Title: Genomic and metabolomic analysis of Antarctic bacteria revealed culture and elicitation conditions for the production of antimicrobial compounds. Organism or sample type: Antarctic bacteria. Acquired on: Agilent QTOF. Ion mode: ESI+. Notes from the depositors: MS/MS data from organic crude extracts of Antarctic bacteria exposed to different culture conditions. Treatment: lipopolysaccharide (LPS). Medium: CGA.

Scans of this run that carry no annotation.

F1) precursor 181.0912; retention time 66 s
TOP: 51.0177
HIGH: 50.0114, 52.0230, 63.0183, 65.0315, 77.0305
MID: 52.9944, 53.0316, 55.0109, 66.0336, 67.0446, 68.0387, 70.0572, 71.0630, 74.0060, 78.0371, 81.0340, 87.0102, 91.0420, 95.0374, 101.0266, 125.0223

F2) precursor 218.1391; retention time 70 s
TOP: 55.0222, 79.0208, 81.0244, 108.0309
HIGH: 52.0098, 53.0086, 54.0133, 57.9269, 67.0215, 69.0364, 77.0275, 82.0264, 94.0268
MID: 53.0313, 65.0086, 68.0310, 92.0087, 106.0293, 109.0373, 129.0593

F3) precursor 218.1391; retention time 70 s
TOP: 54.0149, 55.0222, 56.0231, 81.0214, 108.0303
HIGH: 52.0106, 53.0069, 53.0193, 57.0368, 57.0623, 65.0032, 67.0194, 69.0353, 79.0187, 127.0409
MID: 55.9300, 82.0354, 94.0280, 96.0441, 106.0288, 133.0401, 136.0399

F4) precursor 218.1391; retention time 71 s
TOP: 54.0164, 55.0225
HIGH: 57.0371, 67.0176, 69.0334, 81.0210, 96.0456, 97.0462
MID: 65.0057, 66.0146, 94.0295, 107.0211, 108.0343, 165.0401

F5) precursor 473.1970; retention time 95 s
TOP: 55.0523, 94.0261, 118.0749, 122.0921, 125.9857, 151.0505, 158.0933, 159.0679, 278.1328
HIGH: 70.0644, 82.9773, 121.0616, 128.0573, 133.0963, 149.0106, 153.0583, 159.0797, 164.0972, 166.0636, 182.0797, 210.8875, 356.0755

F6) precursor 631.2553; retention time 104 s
TOP: 69.0323, 171.0425, 183.0643, 195.0632, 213.0681
HIGH: 67.0525, 140.0698, 153.0463, 172.0598, 215.0481, 269.0999, 281.0966
MID: 87.0415, 384.1284

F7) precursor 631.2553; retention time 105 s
TOP: 127.0314, 253.9964, 281.0955
HIGH: 91.0565, 109.0237, 143.0720, 213.0733, 214.0708, 307.0984, 308.9180
MID: 95.0841, 195.0556, 359.1946

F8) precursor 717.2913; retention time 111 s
TOP: 195.0628, 269.0954
HIGH: 110.0310, 181.1277, 183.0583, 213.0758, 281.0963, 282.1134
MID: 59.0507, 87.0483, 100.9721, 109.0226, 127.0342, 143.0679, 197.0712, 214.1667, 299.1096, 349.0396, 367.1357, 386.1438, 441.1859, 514.3334

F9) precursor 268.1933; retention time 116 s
TOP: 91.0445, 118.0539, 167.0565, 168.0615
HIGH: 65.0318, 66.0394, 77.0304, 80.0417, 117.0457, 128.0462, 166.0469, 169.0712, 182.0717
MID: 64.0241, 78.0339, 92.0465, 93.0464, 106.0531, 119.0578, 127.0399, 139.0382, 181.0600

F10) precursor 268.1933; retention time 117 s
TOP: 77.0306, 91.0440, 118.0517, 167.0525, 168.0618
HIGH: 65.0302, 66.0379, 80.0396, 117.0469, 128.0477, 129.0538, 166.0430
MID: 79.0469, 89.0283, 90.0355, 115.0396, 127.0381, 139.0358, 154.0484, 169.0678, 181.0513, 182.0734

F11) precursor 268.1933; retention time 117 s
TOP: 91.0427, 118.0515, 128.0469, 167.0540, 168.0592
HIGH: 65.0306, 66.0377, 77.0307, 78.0344, 80.0395, 92.0436, 107.0498, 115.0394, 127.0400, 129.0517, 130.0549, 139.0397, 141.0558, 166.0457, 169.0665, 183.0708
MID: 101.0244

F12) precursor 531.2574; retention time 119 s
TOP: 81.0427, 154.9903, 277.0856
HIGH: 81.0585, 82.9897, 133.0833, 272.0945, 345.1375

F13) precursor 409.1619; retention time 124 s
TOP: 57.0614
HIGH: 118.0508, 224.0812
MID: 132.0605, 170.0650, 223.9534, 276.0660

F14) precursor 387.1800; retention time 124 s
TOP: 77.0301, 105.0588
HIGH: 79.0452, 103.0438
MID: 91.0428, 106.0614

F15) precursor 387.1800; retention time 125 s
TOP: 77.0298, 79.0450, 105.0582
HIGH: 103.0424
MID: 51.0169, 80.0489, 91.0451, 93.0580, 104.0460, 106.0611

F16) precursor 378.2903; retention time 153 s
TOP: 167.1034, 168.1085
HIGH: 55.0646, 93.0733, 107.0795, 119.0813, 169.1132, 183.1246, 184.1319
MID: 58.0833, 65.0497, 66.0553, 80.0613, 81.0706, 135.0980, 166.0932, 185.1322, 195.1277, 210.1428

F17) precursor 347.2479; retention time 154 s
TOP: 91.0706, 117.0783, 118.0868, 144.1059, 158.1254
HIGH: 77.0524, 106.0840, 115.0743, 116.0765, 119.0908, 130.0896, 131.0942, 132.1043, 143.0950, 145.1132, 157.1172, 159.1282
MID: 94.0802, 156.1093, 204.1179, 205.1222, 287.2057

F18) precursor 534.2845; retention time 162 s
TOP: 105.0588
HIGH: 106.0620
MID: 55.0479, 69.0266, 77.0316, 79.0458, 83.0383, 85.0200, 91.0446, 93.0597, 119.0369, 121.0506

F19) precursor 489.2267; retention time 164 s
TOP: 105.0696
HIGH: 79.0535
MID: 55.0150, 77.0369, 91.0537, 103.0526, 106.0730, 119.0523

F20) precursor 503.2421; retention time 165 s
TOP: 105.0688, 119.0845
HIGH: 91.0538
MID: 57.0694, 77.0393, 79.0540, 103.0538, 106.0711, 117.0684, 120.0878, 132.0802, 133.0624, 144.0802, 145.0872, 158.0938, 174.1246, 198.1295

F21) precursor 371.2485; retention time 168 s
TOP: 339.1850
HIGH: 157.0879, 340.1884
MID: 156.0803, 158.0950, 182.0952, 184.1115, 198.1251, 325.1686

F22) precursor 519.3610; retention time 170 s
TOP: 132.0794, 174.1265
HIGH: 118.0640, 144.0794, 145.0869, 158.0946, 159.1035
MID: 58.0644, 106.0637, 130.0642, 131.0703, 133.0829, 134.0949, 146.0945, 175.1289

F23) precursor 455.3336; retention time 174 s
TOP: 56.0558, 57.0697
HIGH: 58.0706, 69.0668, 119.0461, 119.0849, 148.0920, 206.0923, 208.0819, 251.1689, 381.1943, 384.1558, 411.2054, 413.1958
MID: 208.1318, 219.1082, 275.1175, 341.1516, 411.1762, 427.2018

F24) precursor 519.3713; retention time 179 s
TOP: 57.0699, 250.0632
HIGH: 156.0199
MID: 55.0552, 58.0729, 95.0472, 105.0667, 147.1145, 174.0292, 251.0635

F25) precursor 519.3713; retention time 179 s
TOP: 57.0696, 250.0620
HIGH: 156.0196
MID: 69.0671, 77.0382, 91.0534, 95.0467, 104.0609, 119.0814, 147.1128, 174.0319, 174.1261, 251.0635, 306.1201

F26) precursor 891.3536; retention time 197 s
TOP: 120.0516, 275.1354, 485.1901, 499.1868, 533.2650
HIGH: 110.0952, 120.0934, 127.0927, 207.1137, 214.1602, 277.2089, 337.1512, 415.1520, 482.1863, 659.3655, 891.3495
MID: 317.2064, 467.8381, 501.7331

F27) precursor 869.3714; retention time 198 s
TOP: 91.0534, 119.0856
HIGH: 263.0777
MID: 58.0639, 79.0531, 83.0490, 120.0898, 134.0462, 199.1089, 227.0576, 264.0783
